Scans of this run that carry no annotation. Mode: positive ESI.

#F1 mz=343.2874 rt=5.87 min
184.0735: 100, 264.2693: 90
343.2872: 28, 125.0001: 11
256.2660: 6, 86.0987: 5

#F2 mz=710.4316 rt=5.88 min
184.0716: 100, 651.5245: 91
675.5245: 68, 186.0777: 43
381.2873: 31, 615.4978: 29
519.4614: 27, 650.1550: 20
278.2221: 20, 185.0939: 16
527.5268: 9, 380.2949: 8

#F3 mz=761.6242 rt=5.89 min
703.5745: 100, 576.5070: 76
184.0726: 41, 743.5731: 7
575.5073: 7, 505.3519: 6
701.3508: 4, 620.5347: 4

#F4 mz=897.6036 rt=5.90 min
703.5751: 100, 184.0728: 24

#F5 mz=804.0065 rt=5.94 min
745.5541: 100, 184.0731: 94
493.3895: 81, 786.6252: 67
505.3457: 49, 573.4946: 41
745.4776: 39, 630.5526: 33
785.6285: 32, 743.5856: 31
589.4922: 29, 589.4702: 28
521.3468: 26, 804.0168: 24
487.3599: 23, 631.4901: 20
743.5339: 19, 803.9988: 15
774.0212: 14, 703.5057: 14
621.4894: 13, 277.2266: 11

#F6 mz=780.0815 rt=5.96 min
577.5197: 100, 762.5822: 26
710.5333: 17, 575.4990: 15
777.1094: 9, 184.0701: 9
523.3560: 7

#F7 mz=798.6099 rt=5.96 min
603.5362: 100, 613.5197: 33
184.0734: 26, 575.5024: 16
507.3280: 10, 780.5811: 6
781.5663: 6, 782.5649: 6
763.5688: 5, 337.2738: 5
599.4993: 5, 491.3355: 4
745.5565: 4

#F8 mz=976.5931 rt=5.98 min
782.5709: 100, 184.0738: 11

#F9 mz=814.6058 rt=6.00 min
629.5417: 100, 628.5391: 22
627.5345: 16, 342.3092: 6
341.3054: 6

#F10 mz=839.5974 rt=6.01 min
654.5535: 100, 653.5464: 11

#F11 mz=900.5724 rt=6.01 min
706.5396: 100, 900.5756: 30
184.0739: 14, 654.5542: 9

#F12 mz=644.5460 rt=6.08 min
313.2748: 100, 644.5407: 87
575.5027: 81, 467.3716: 62
337.2762: 49, 481.3898: 25
453.3545: 23, 263.2417: 13
453.3719: 10, 593.5176: 9
245.2277: 7, 161.1326: 6
331.2873: 5, 95.0879: 4
175.1456: 4, 591.4931: 4

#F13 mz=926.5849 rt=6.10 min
732.5554: 100, 926.5820: 24
184.0737: 13

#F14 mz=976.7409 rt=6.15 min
782.5719: 100, 976.7448: 72
184.0736: 11

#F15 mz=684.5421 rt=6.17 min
355.2841: 100, 561.4549: 100
633.5152: 72, 421.2971: 64
393.2661: 51, 277.2163: 49
265.2740: 47, 649.5031: 36
261.2230: 31, 549.4834: 30
666.5237: 29, 589.4849: 29
264.2663: 27, 405.3037: 24
259.2086: 22, 385.2612: 22
243.2088: 20, 411.2793: 20
355.3118: 18, 439.3122: 17
506.5169: 14, 421.3389: 13

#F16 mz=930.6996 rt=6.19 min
930.7020: 100, 912.6977: 50
653.5496: 16, 894.6903: 15
896.6854: 5, 913.5950: 5
812.6030: 5, 842.6116: 5
656.4254: 3, 795.6073: 2

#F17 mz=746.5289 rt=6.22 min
746.5185: 100, 184.0713: 95
339.2891: 69, 383.2761: 16
279.2668: 7, 121.0981: 7
387.2867: 4, 383.2471: 4

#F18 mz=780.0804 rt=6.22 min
184.0737: 100, 758.5701: 68
125.0009: 20, 759.5679: 18
502.3346: 12, 166.0650: 9
496.3399: 6, 520.3606: 5
184.8547: 5, 760.5668: 5
760.6096: 5, 184.9692: 4

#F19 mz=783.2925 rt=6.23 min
184.0739: 100, 125.0005: 6
185.0759: 5

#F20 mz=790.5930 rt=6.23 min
605.5419: 100, 184.0739: 38
649.5211: 31, 604.5380: 22
603.5319: 13, 788.0687: 5

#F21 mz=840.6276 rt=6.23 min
782.5712: 100, 655.5589: 50
184.0743: 19, 840.6296: 15
654.5588: 8, 653.5563: 4

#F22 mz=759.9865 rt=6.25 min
184.0741: 100, 185.0766: 25
125.0007: 7, 757.1660: 5

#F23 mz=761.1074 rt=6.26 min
184.0739: 100, 185.0768: 29
186.0780: 11, 125.0006: 6
759.5757: 5

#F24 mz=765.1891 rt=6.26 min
623.5030: 100, 624.5096: 36
313.2804: 5, 184.0745: 5

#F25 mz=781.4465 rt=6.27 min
722.4844: 100, 598.4877: 76
576.5104: 37, 184.0725: 27
146.9836: 15, 721.4792: 13
575.5044: 11, 597.4892: 10
496.3344: 6, 721.5003: 6
124.9998: 5, 758.5624: 4

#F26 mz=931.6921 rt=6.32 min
931.7037: 100, 913.6912: 36
895.6805: 13, 896.6720: 5
897.7027: 5, 888.6232: 3
604.4633: 2, 867.6954: 2
879.6909: 2, 837.6555: 2
914.6527: 2, 605.4844: 2
813.6092: 2, 773.5870: 1
675.4385: 1

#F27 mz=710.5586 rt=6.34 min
361.2749: 100, 350.2464: 61
569.4946: 31, 575.5058: 19
381.3045: 17, 437.2868: 16
413.2925: 16, 293.2108: 12
692.5590: 11, 675.5116: 11
277.2210: 10, 383.3126: 10
361.3075: 9, 615.5001: 9
313.2701: 8, 265.2501: 8
252.2702: 8, 421.2997: 7
692.5060: 7, 521.4554: 7
337.2724: 6, 173.1277: 6

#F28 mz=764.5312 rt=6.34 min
579.5367: 100, 623.5039: 18

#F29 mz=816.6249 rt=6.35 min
631.5581: 100, 758.5765: 46
630.5563: 22, 629.5526: 19
184.0738: 18

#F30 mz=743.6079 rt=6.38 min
602.5125: 100, 743.5999: 76
184.0729: 32, 600.5071: 25
601.5121: 19, 315.2807: 5
314.2791: 5

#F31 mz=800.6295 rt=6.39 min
184.0738: 100, 784.5815: 89
605.5502: 68, 577.5178: 30
125.0008: 22, 782.5970: 15
615.5590: 13, 601.5121: 12
509.3472: 12, 339.2890: 12
483.3322: 10, 522.3469: 9
313.2774: 7, 576.5106: 7
765.6349: 7, 504.3268: 7
595.5195: 6, 166.0602: 6
527.3510: 6, 185.0741: 6
520.3757: 6, 502.3286: 5

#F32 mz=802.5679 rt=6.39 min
617.5508: 100, 802.5643: 93
785.5884: 65, 603.5319: 37
505.3551: 28, 613.4819: 25
491.3712: 22, 277.2182: 12
607.5560: 8, 511.3636: 6
615.5685: 5, 184.0747: 4
784.6143: 4, 627.5342: 4

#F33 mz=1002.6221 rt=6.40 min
808.5851: 100, 1002.6147: 25
184.0728: 10

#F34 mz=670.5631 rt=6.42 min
495.4076: 100, 535.4385: 64
341.3051: 57, 670.5594: 56
619.5289: 54, 335.2601: 37
601.5146: 34, 261.2201: 19
617.5233: 14, 652.5580: 13
635.5286: 8, 512.4427: 6
351.2481: 6, 109.1016: 6
519.4308: 5, 317.2491: 5
355.0726: 4, 221.1590: 4
341.3366: 4, 601.5363: 4

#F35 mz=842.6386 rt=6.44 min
657.5741: 100, 784.5868: 44
656.5701: 21, 655.5668: 11
184.0734: 10

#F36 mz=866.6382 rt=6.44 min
808.5853: 100, 681.5836: 46
184.0727: 13, 657.5602: 5

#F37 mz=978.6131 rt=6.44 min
784.5856: 100, 978.6135: 22
184.0741: 12

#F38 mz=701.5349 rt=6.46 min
701.5355: 100, 613.4835: 29
683.5253: 18, 407.3154: 17
277.2196: 10, 421.2997: 9
445.2899: 6, 601.4409: 5
313.2721: 5, 327.2311: 4
595.4725: 4, 385.3448: 2
577.3905: 2, 473.3556: 2
455.3522: 2, 193.1208: 2
337.2754: 2, 184.0778: 2
491.3499: 1, 71.0555: 1

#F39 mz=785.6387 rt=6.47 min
184.0743: 100, 185.0769: 29
783.0961: 11, 125.0006: 5

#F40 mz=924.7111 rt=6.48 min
924.7095: 100, 655.5645: 12
906.6956: 10, 839.6781: 5
561.4561: 4, 921.7607: 3
627.4571: 3, 439.3427: 3
611.4624: 2, 715.5517: 2
855.6638: 2, 643.4616: 2
644.4645: 2, 545.4582: 2
890.6979: 2, 725.5751: 2
641.4517: 2, 821.6548: 1
293.2157: 1, 837.6520: 1
755.5894: 1, 577.4492: 1

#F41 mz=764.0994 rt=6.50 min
184.0742: 100, 734.5653: 28
125.0010: 18, 478.3322: 14
496.3393: 9, 579.5290: 8
86.0977: 5, 551.4934: 5

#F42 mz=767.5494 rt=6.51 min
626.5237: 100, 184.0744: 64
185.0770: 13, 625.5196: 10
339.2903: 6, 340.2939: 6
765.1422: 4

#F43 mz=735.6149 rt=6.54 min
184.0736: 100, 185.0750: 56
733.2438: 15, 125.0003: 10
184.8559: 9, 497.3423: 4
86.0985: 4

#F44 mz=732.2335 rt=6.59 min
184.0735: 100, 713.5946: 6
125.0017: 5, 729.2927: 5

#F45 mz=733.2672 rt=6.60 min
184.0731: 100, 185.0802: 12
125.0018: 5

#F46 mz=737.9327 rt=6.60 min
184.0736: 100, 185.0766: 42
186.0779: 33, 187.0808: 4

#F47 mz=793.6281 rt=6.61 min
184.0737: 100, 652.5391: 52
735.5734: 27, 185.0761: 16
608.5618: 10, 791.0829: 6

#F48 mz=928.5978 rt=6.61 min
734.5707: 100, 928.6016: 20
184.0730: 15

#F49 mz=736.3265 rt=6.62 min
184.0737: 100, 185.0771: 28
186.0786: 8, 125.0010: 6

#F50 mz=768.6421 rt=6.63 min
184.0742: 100, 627.5308: 24
766.1536: 4

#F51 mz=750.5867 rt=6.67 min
609.5277: 100, 387.2905: 69
389.3062: 52, 601.5235: 32
364.2663: 20, 453.3224: 17
363.2906: 16, 361.2708: 16
390.2783: 16, 184.0749: 13
362.2466: 12, 388.2634: 10
451.3028: 9, 386.2772: 8
185.0828: 7, 451.3195: 7
356.2977: 6, 453.3418: 6
121.1032: 5, 715.5478: 5
617.5145: 5, 609.5691: 5

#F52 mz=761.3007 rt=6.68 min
184.0744: 100, 125.0007: 5

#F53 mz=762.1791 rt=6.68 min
184.0747: 100, 185.0775: 17
125.0010: 6

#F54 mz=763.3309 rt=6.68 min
184.0739: 100, 185.0774: 35
186.0790: 16, 125.0014: 5

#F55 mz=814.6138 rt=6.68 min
814.6156: 100, 629.5535: 28
184.0742: 11, 577.5291: 6
185.0781: 4, 186.0774: 4
549.4931: 2, 313.2769: 2
627.5558: 1, 541.3600: 1
376.2885: 1, 628.5365: 1
187.0793: 1, 599.5046: 1

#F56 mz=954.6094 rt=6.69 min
760.5875: 100, 954.6171: 16
184.0753: 14

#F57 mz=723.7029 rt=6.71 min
361.2738: 100, 364.2627: 68
583.5076: 42, 484.2771: 15
688.5181: 11, 580.5264: 10
203.1788: 8, 279.2755: 8
548.4762: 6, 680.4886: 5
441.2370: 4

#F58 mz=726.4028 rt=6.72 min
362.2782: 100, 361.2747: 67
363.2820: 60, 365.2649: 55
585.5168: 52, 364.2614: 47
366.2681: 31, 584.5144: 11
708.5318: 10, 266.2855: 10
485.2899: 7, 203.1796: 6
267.2881: 6, 279.2683: 6
486.2905: 5, 724.5364: 5
280.2725: 5

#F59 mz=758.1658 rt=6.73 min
184.0734: 100, 125.0002: 7

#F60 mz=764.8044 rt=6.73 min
184.0739: 100, 579.5346: 92
185.0768: 49, 186.0782: 49
187.0806: 10, 762.1844: 9
575.4949: 4

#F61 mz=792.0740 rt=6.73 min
606.5526: 100, 651.5337: 56
605.5506: 15, 184.0723: 7
607.5563: 5

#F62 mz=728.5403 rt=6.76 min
710.5933: 100, 264.2692: 49
548.5411: 47, 587.5353: 17
530.5292: 11, 566.5576: 6
282.2806: 5, 337.2765: 4

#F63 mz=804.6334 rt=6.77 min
787.6096: 100, 615.4993: 40
505.3522: 40, 493.3899: 28
605.5543: 24, 277.2163: 23
619.5635: 15, 507.3344: 10
786.6143: 7, 769.5870: 7
599.5063: 7, 491.3785: 7

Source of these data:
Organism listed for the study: Homo sapiens/Rattus norvegicus
Method: QTOF positive mode
Project: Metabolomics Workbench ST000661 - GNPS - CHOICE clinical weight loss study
